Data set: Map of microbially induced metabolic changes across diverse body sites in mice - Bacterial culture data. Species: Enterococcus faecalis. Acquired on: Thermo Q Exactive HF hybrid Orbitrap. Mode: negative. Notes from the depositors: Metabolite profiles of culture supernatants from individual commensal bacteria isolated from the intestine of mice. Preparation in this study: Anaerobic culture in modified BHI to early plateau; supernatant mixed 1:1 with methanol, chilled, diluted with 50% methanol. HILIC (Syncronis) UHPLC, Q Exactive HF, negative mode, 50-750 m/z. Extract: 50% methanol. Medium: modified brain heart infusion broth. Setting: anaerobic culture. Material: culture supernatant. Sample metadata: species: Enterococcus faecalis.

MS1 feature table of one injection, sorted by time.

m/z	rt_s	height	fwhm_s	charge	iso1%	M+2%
117.025	105	1.4e4	4	-	-	-
100.914	105	6.8e4	3	-	-	-
74.032	105	2.1e4	8	-	-	-
289.029	105	1.3e4	8	-	-	-
100.952	106	8.4e4	3	1	12	-
116.995	106	6.7e4	3	-	-	-
117.027	106	3.3e4	4	-	-	-
59.996	106	1.2e4	5	-	-	-
288.029	107	1.1e5	8	1	8	-
273.977	107	2.9e4	6	-	-	-
382.862	107	1.2e4	9	-	-	-
247.962	107	1.2e4	9	-	-	-
279.008	107	1.1e4	7	-	-	-
136.891	107	9.6e4	21	-	-	-
277.859	107	4.6e4	13	-	-	-
93.009	107	3.9e4	10	-	-	-
273.000	107	3.1e4	4	-	-	-
144.955	107	2.5e4	11	1	9	-
214.949	107	2.1e4	8	-	-	-
213.993	107	1.7e4	6	-	-	-
132.899	107	1.6e4	9	-	-	-
274.014	107	1.2e4	7	-	-	-
100.952	108	8.1e4	3	-	-	-
271.079	108	4.7e4	7	1	20	-
217.944	108	4.5e4	8	1	18	-
328.060	108	4.2e4	4	-	-	-
115.943	108	2.8e4	11	-	-	-
83.930	108	1.9e4	6	-	-	-
100.927	108	1.7e4	14	-	-	-
263.149	108	1.4e4	5	-	-	-
224.016	108	1.4e4	10	-	-	-
116.681	108	1.1e4	8	-	-	-
117.358	108	1.1e4	4	-	-	-
314.045	108	1.1e4	3	-	-	-
139.001	108	4.3e4	15	-	-	-
135.894	108	3.4e4	14	-	-	-
155.939	108	2.8e4	23	-	-	-
89.008	108	2.3e4	3	-	-	-
231.996	108	1.8e4	6	-	-	-
89.040	109	9.1e4	2	-	-	-
169.833	109	5.7e4	19	-	-	-
227.012	109	3.9e4	8	-	-	-
133.050	109	2.4e4	16	-	-	-
287.014	109	2.2e4	3	-	-	-
243.084	109	2.2e4	19	-	-	-
246.982	109	1.8e4	3	-	-	-
257.946	109	1.4e4	12	-	-	-
167.836	110	6.5e4	18	-	-	-
271.998	110	2.4e4	4	-	-	-
147.044	110	1.9e4	12	-	-	-
281.853	110	1.6e4	8	-	-	-
201.956	110	1.6e4	4	-	-	-
116.035	110	5.4e4	4	-	-	-
279.856	110	5.0e4	11	-	-	-
171.831	110	2.5e4	18	-	-	-
89.018	111	3.3e4	3	-	-	-
89.019	111	3.1e4	2	-	-	-
169.834	111	2.6e4	19	-	-	-
171.830	111	1.8e4	16	-	-	-
100.926	112	2.1e4	9	-	-	-
100.952	112	5.2e4	6	-	-	-
89.017	112	4.1e4	2	-	-	-
245.006	112	1.7e4	11	-	-	-
221.102	112	1.5e4	6	-	-	-
174.977	112	1.5e4	12	-	-	-
117.009	112	1.4e4	11	-	-	-
89.040	113	8.9e4	2	-	-	-
190.947	113	4.6e4	25	-	-	-
71.013	113	2.6e4	4	-	-	-
170.938	113	2.4e4	23	-	-	-
284.930	113	1.9e4	9	-	-	-
117.010	113	1.3e4	5	-	-	-
61.988	113	1.1e4	5	-	-	-
226.071	113	1.1e5	8	-	-	-
144.029	113	1.0e5	8	1	6	-
155.951	113	8.1e4	33	-	-	-
117.042	113	6.9e4	7	-	-	-
145.959	113	2.4e4	29	-	-	-
117.044	113	2.0e4	3	-	-	-
190.953	113	1.5e4	23	-	-	-
117.008	113	1.3e4	4	-	-	-
226.799	113	1.1e4	2	-	-	-
229.032	114	9.3e4	12	-	-	-
186.954	114	7.7e4	11	-	-	-
89.018	114	4.9e4	2	-	-	-
179.055	115	3.2e4	4	-	-	-
117.042	115	6.4e4	2	-	-	-
89.017	115	5.2e4	4	-	-	-
100.040	115	5.0e4	9	-	-	-
189.952	115	4.5e4	33	-	-	-
215.037	115	2.7e4	26	-	-	-
312.835	115	2.4e4	19	-	-	-
88.800	115	1.9e4	5	-	-	-
89.249	115	1.9e4	7	-	-	-
227.074	115	1.1e4	10	-	-	-
100.952	116	3.7e4	3	-	-	-
116.928	116	9.0e4	8	-	-	-
83.025	116	5.4e4	14	-	-	-
85.999	116	1.7e4	3	-	-	-
89.040	117	8.2e4	3	-	-	-
90.029	117	3.9e4	4	-	-	-
100.926	117	1.8e4	6	-	-	-
88.803	117	1.4e4	9	-	-	-
288.873	117	1.2e4	46	-	-	-
89.017	118	5.3e4	3	-	-	-
245.971	118	2.3e4	19	-	-	-
89.031	118	6.0e4	5	-	-	-
89.245	118	1.3e4	10	-	-	-
372.834	118	1.3e4	17	-	-	-
89.018	119	4.8e4	6	-	-	-
527.248	120	3.5e4	19	1	43	-
146.982	120	1.5e4	4	-	-	-
91.003	120	1.0e5	10	-	-	-
144.066	120	9.7e4	14	-	-	-
229.028	120	2.8e4	8	-	-	-
213.888	120	1.3e4	16	-	-	-
188.092	120	1.1e4	8	-	-	-
177.040	120	1.1e4	5	-	-	-
239.076	122	3.9e4	20	-	-	-
230.102	122	3.7e4	10	1	14	-
83.025	122	7.6e4	4	-	-	-
240.977	122	2.8e4	63	-	-	-
89.246	122	1.2e4	3	-	-	-
356.861	123	3.6e4	79	1	28	-
201.858	123	2.0e4	66	-	-	-
179.055	123	4.2e4	42	-	-	-
89.017	124	4.4e4	4	-	-	-
100.914	125	2.3e4	10	-	-	-
88.801	125	1.9e4	4	-	-	-
83.025	125	7.0e4	6	-	-	-
89.030	125	7.0e4	12	-	-	-
89.017	125	5.5e4	6	-	-	-
211.071	125	1.4e4	7	-	-	-
89.019	126	4.6e4	7	-	-	-
236.816	126	1.3e4	21	-	-	-
242.975	126	1.2e4	9	-	-	-
92.032	126	1.1e4	22	-	-	-
87.008	127	7.9e4	45	1	3	24
89.028	127	4.5e4	12	-	-	-
234.819	127	3.7e4	33	-	-	-
59.013	127	7.3e4	4	-	-	-
227.103	127	3.0e4	14	1	7	-
89.019	128	6.3e4	4	-	-	-
90.028	128	4.5e4	5	-	-	-
212.055	128	4.4e4	8	-	-	-
121.039	128	2.2e4	13	-	-	-
85.999	128	1.5e4	23	-	-	-
253.092	128	1.4e4	40	-	-	-
316.150	128	1.3e4	28	-	-	-
244.027	128	1.3e4	10	-	-	-
145.926	128	1.2e4	18	-	-	-
89.018	128	4.4e4	6	-	-	-
209.066	128	4.0e4	16	1	13	-
186.954	129	6.5e4	35	-	-	-
100.914	129	2.6e4	11	-	-	-
204.050	129	1.9e4	15	-	-	-
247.021	129	1.5e4	10	-	-	-
88.803	129	1.2e4	4	-	-	-
59.013	130	9.2e4	9	-	-	-
116.928	130	8.2e4	6	-	-	-
231.047	130	7.1e4	15	-	-	-
190.050	130	2.6e4	10	-	-	-
261.058	130	1.6e4	7	-	-	-
136.862	130	1.3e4	23	-	-	-
218.959	130	5.3e4	13	-	-	-
154.050	130	1.5e4	9	-	-	-
89.031	131	5.3e4	6	-	-	-
89.017	132	4.9e4	3	-	-	-
269.113	132	1.4e4	9	-	-	-
101.024	132	3.5e4	13	-	-	-
88.800	132	2.1e4	6	-	-	-
89.249	132	2.0e4	7	-	-	-
357.165	132	1.7e4	17	-	-	-
187.021	132	1.6e4	14	-	-	-
90.029	133	3.1e4	13	-	-	-
361.160	133	1.4e4	16	-	-	-
89.019	134	3.8e4	4	-	-	-
345.129	134	1.4e4	12	-	-	-
89.008	135	5.3e4	3	-	-	-
89.019	135	4.9e4	5	-	-	-
100.952	135	2.1e4	6	-	-	-
100.915	135	1.7e4	6	-	-	-
89.031	136	4.5e4	11	-	-	-
190.953	136	1.4e4	12	-	-	-
226.119	137	2.3e4	25	-	-	-
89.249	137	1.7e4	6	-	-	-
89.017	137	4.2e4	3	-	-	-
325.012	137	1.4e4	15	-	-	-
483.244	138	2.0e4	10	-	-	-
226.084	138	1.5e4	10	-	-	-
181.097	138	1.1e4	13	-	-	-
353.131	139	1.4e4	21	-	-	-
91.003	139	9.9e4	6	-	-	-
200.858	140	9.0e4	77	-	-	-
451.181	140	6.0e4	11	1	25	-
331.149	140	3.9e4	21	-	-	-
315.118	140	3.7e4	15	-	-	-
259.074	140	2.4e4	17	-	-	-
275.102	140	1.7e4	5	-	-	-
343.891	140	1.4e4	40	-	-	-
293.074	140	1.4e4	15	-	-	-
171.040	140	1.4e4	10	-	-	-
332.085	140	1.3e4	16	-	-	-
473.163	140	1.3e4	7	-	-	-
467.212	141	6.7e4	11	1	21	-
89.029	141	5.4e4	17	-	-	-
89.031	141	4.4e4	5	-	-	-
89.017	141	3.7e4	3	-	-	-
90.029	141	3.3e4	6	-	-	-
88.800	141	1.5e4	7	-	-	-
89.249	141	1.4e4	3	-	-	-
452.213	141	1.2e4	11	-	-	-
105.960	141	1.0e5	40	-	-	-
113.926	141	6.1e4	20	-	-	-
89.018	141	4.4e4	6	-	-	-
337.100	141	2.9e4	16	1	20	-
489.194	141	1.5e4	9	-	-	-
89.017	142	4.3e4	5	-	-	-
116.928	143	7.9e4	11	-	-	-
310.103	143	1.2e4	12	-	-	-
326.134	143	1.7e4	13	-	-	-
412.052	143	1.2e4	6	-	-	-
301.139	144	1.7e4	30	-	-	-
89.019	145	5.2e4	5	-	-	-
89.031	145	4.3e4	2	-	-	-
88.800	146	2.0e4	6	-	-	-
91.003	146	8.6e4	3	-	-	-
89.249	148	1.7e4	5	-	-	-
343.149	148	7.9e4	16	1	18	-
89.030	148	4.7e4	5	-	-	-
89.031	148	4.1e4	10	-	-	-
244.847	148	1.3e4	73	-	-	-
116.928	149	8.3e4	5	-	-	-
89.019	149	4.7e4	5	-	-	-
83.025	150	8.1e4	23	-	-	-
89.017	150	4.2e4	3	-	-	-
89.019	152	4.8e4	4	-	-	-
89.018	152	3.4e4	3	-	-	-
116.928	152	8.0e4	16	-	-	-
89.029	152	4.6e4	7	-	-	-
89.031	152	4.2e4	5	-	-	-
89.028	152	4.0e4	15	-	-	-
100.926	152	2.1e4	4	-	-	-
206.081	153	8.6e4	12	1	13	-
203.111	153	5.4e4	15	-	-	-
89.018	153	3.6e4	4	-	-	-
89.249	154	1.3e4	7	-	-	-
287.123	154	3.1e4	16	1	18	-
100.926	154	2.1e4	12	-	-	-
89.017	155	3.8e4	5	-	-	-
89.031	155	3.2e4	3	-	-	-
89.017	157	4.0e4	3	-	-	-
89.031	157	3.3e4	3	-	-	-
100.914	158	1.9e4	10	-	-	-
89.040	159	7.4e4	3	-	-	-
90.029	159	2.8e4	12	-	-	-
89.017	160	2.9e4	4	-	-	-
69.009	160	1.4e4	7	-	-	-
88.800	160	1.3e4	5	-	-	-
89.018	160	4.0e4	7	-	-	-
89.029	160	3.1e4	6	-	-	-
88.040	161	8.0e4	11	-	-	-
89.019	161	4.1e4	5	-	-	-
292.102	161	1.3e4	36	-	-	-
192.066	162	9.2e4	20	1	11	-
325.112	162	1.5e4	21	-	-	-
131.054	162	1.4e4	15	-	-	-
317.134	162	1.3e4	16	-	-	-
89.055	163	1.9e4	7	-	-	-
89.040	164	1.1e5	3	1	7	-
89.040	164	7.6e4	2	1	10	-
89.017	164	3.4e4	7	-	-	-
191.020	164	1.2e4	3	-	-	-
89.030	166	4.6e4	14	-	-	-
229.118	166	1.1e4	21	-	-	-
112.040	166	6.6e4	11	1	6	-
90.030	166	2.1e4	13	-	-	-
100.926	166	2.0e4	21	-	-	-
88.800	166	1.5e4	3	-	-	-
89.018	167	4.1e4	3	-	-	-
89.249	167	1.3e4	5	-	-	-
88.800	168	1.3e4	9	-	-	-
161.045	168	2.1e4	18	-	-	-
100.926	168	1.5e4	2	-	-	-
89.031	170	2.8e4	10	-	-	-
247.808	170	1.2e4	28	-	-	-
96.960	170	1.1e4	52	-	-	-
116.928	170	8.4e4	9	-	-	-
89.249	170	1.1e4	6	-	-	-
105.960	171	1.0e5	27	-	-	-
226.801	171	1.2e4	25	-	-	-
89.019	172	3.8e4	10	-	-	-
216.087	173	2.6e4	13	1	10	-
244.027	173	2.0e4	13	-	-	-
198.022	173	1.5e4	10	-	-	-
184.043	173	1.2e4	13	-	-	-
197.056	175	9.0e4	17	-	-	-
176.038	175	7.5e4	14	1	7	-
313.048	175	1.5e4	12	-	-	-
83.025	176	9.1e4	34	-	-	-
89.017	176	3.0e4	4	-	-	-
137.024	176	1.4e4	22	-	-	-
136.862	176	1.2e4	43	-	-	-
116.035	177	3.7e4	15	-	-	-
89.018	177	3.5e4	7	-	-	-
89.031	177	2.8e4	6	-	-	-
91.003	178	9.5e4	10	-	-	-
155.873	178	2.9e4	23	-	-	-
186.954	178	2.6e4	14	-	-	-
189.095	178	1.2e4	12	-	-	-
100.952	179	1.6e4	4	-	-	-
89.019	180	3.0e4	5	-	-	-
89.017	180	3.1e4	3	-	-	-
89.029	180	3.0e4	9	-	-	-
188.056	181	7.1e4	14	1	7	-
90.029	181	2.1e4	4	-	-	-
100.914	182	1.6e4	3	-	-	-
89.029	182	3.3e4	10	-	-	-
89.028	182	2.5e4	4	-	-	-
89.031	183	3.1e4	5	-	-	-
89.009	184	4.1e4	5	-	-	-
182.045	185	1.5e4	14	-	-	-
89.018	185	2.7e4	7	-	-	-
89.031	186	3.2e4	3	-	-	-
85.999	186	1.9e4	26	-	-	-
105.960	187	1.0e5	11	-	-	-
88.800	187	1.4e4	12	-	-	-
113.926	188	6.7e4	30	-	-	-
100.952	188	1.4e4	7	-	-	-
244.075	189	1.7e4	25	-	-	-
89.249	189	1.3e4	5	-	-	-
100.914	190	2.3e4	13	-	-	-
166.053	191	2.7e4	41	-	-	-
138.019	191	2.5e4	9	-	-	-
231.043	191	1.3e4	15	-	-	-
106.041	191	1.1e4	24	-	-	-
89.017	191	3.8e4	3	-	-	-
88.803	191	1.1e4	4	-	-	-
89.018	192	5.6e4	5	1	4	-
89.029	193	4.5e4	9	-	-	-
89.017	193	4.3e4	4	1	5	-
186.954	193	3.1e4	4	-	-	-
334.101	193	2.8e4	6	-	-	-
160.061	193	1.9e4	15	-	-	-
88.800	193	1.9e4	6	-	-	-
89.249	193	1.7e4	3	-	-	-
269.024	193	1.7e4	9	-	-	-
187.021	193	1.4e4	31	-	-	-
152.032	193	1.3e4	14	-	-	-
147.029	193	1.2e4	9	-	-	-
217.011	193	8.4e4	27	1	6	8
89.031	193	4.6e4	7	-	-	-
312.119	193	3.7e4	8	1	24	-
339.116	193	2.5e4	8	-	-	-
191.007	193	1.8e4	5	-	-	-
183.113	193	1.7e4	6	-	-	-
85.065	193	1.5e4	6	-	-	-
144.066	193	1.4e4	68	-	-	-
243.084	193	1.3e4	6	-	-	-
69.009	193	1.2e4	4	-	-	-
87.008	194	8.2e4	55	1	7	35
169.025	194	4.4e4	6	-	-	-
124.001	194	3.8e4	6	-	-	-
84.990	194	3.3e4	6	-	-	-
149.027	194	2.7e4	6	-	-	-
295.090	194	2.1e4	6	-	-	-
234.975	194	1.8e4	4	-	-	-
190.949	194	1.6e4	4	-	-	-
154.959	194	1.5e4	12	-	-	-
144.990	194	1.3e4	5	-	-	-
91.031	194	1.2e4	26	-	-	-
109.040	194	1.2e4	4	-	-	-
105.019	194	1.1e4	4	-	-	-
89.031	195	5.1e4	8	-	-	-
172.985	195	3.2e4	29	-	-	-
111.019	195	3.1e4	6	-	-	-
136.051	195	2.0e4	5	-	-	-
89.029	195	5.6e4	3	-	-	-
110.035	195	3.6e4	11	-	-	-
218.102	195	3.4e4	18	-	-	-
333.081	195	1.7e4	8	-	-	-
191.019	195	1.5e4	8	-	-	-
214.107	196	5.7e4	7	-	-	-
186.954	196	4.8e4	3	-	-	-
400.887	196	2.9e4	9	1	21	-
184.934	196	2.4e4	22	-	-	-
128.928	196	2.0e4	14	-	-	-
280.079	196	1.6e4	8	-	-	-
377.107	196	1.6e4	10	-	-	-
89.249	196	1.6e4	19	-	-	-
251.921	196	1.5e4	17	-	-	-
244.849	196	1.4e4	10	-	-	-
181.939	196	1.2e4	10	-	-	-
455.905	196	1.2e4	17	-	-	-
190.953	196	1.2e4	8	-	-	-
234.819	196	1.1e5	6	-	-	-
113.926	196	1.1e5	28	-	-	-
142.928	196	9.4e4	21	-	-	-
117.919	196	5.5e4	20	-	-	-
201.858	196	4.9e4	10	-	-	-
